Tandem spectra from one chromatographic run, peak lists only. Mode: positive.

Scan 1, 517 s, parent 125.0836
81.0511	101
83.0597	999
84.0641	128
125.0813	458

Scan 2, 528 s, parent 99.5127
74.9367	130
89.0021	122
97.0113	999

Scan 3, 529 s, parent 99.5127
74.9396	152
79.9973	35
84.9464	51
88.0045	344
88.0551	24
92.9475	42
97.0101	999
98.0080	109

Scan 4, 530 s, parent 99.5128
74.9368	84
79.0016	64
84.9454	56
87.0044	44
88.0044	171
88.1106	47
89.0054	47
92.9461	45
94.9435	79
95.0625	26
96.0070	21
97.0100	999
98.0076	37

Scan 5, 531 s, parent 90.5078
74.9386	955
74.9968	999
85.9328	755

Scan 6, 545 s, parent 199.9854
90.9465	999
96.9312	179
97.0641	179
107.9524	431
108.9604	302
113.9617	247
114.9721	284
116.9654	270
125.9622	335
128.9527	183
131.9740	486
144.9864	183
148.9788	238
153.9507	385

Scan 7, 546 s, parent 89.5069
74.9713	298
75.1172	344
75.4974	265
84.5006	483
87.0043	999

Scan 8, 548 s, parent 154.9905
90.9479	999
92.9485	165
100.9416	100
103.0224	135
108.9568	411
109.9784	188
113.8787	115
113.9609	384
114.9660	131
115.9742	161
116.9769	115
121.9670	104
126.9632	123
131.9699	146

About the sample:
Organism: Mus musculus
Mass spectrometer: maXis
Preparation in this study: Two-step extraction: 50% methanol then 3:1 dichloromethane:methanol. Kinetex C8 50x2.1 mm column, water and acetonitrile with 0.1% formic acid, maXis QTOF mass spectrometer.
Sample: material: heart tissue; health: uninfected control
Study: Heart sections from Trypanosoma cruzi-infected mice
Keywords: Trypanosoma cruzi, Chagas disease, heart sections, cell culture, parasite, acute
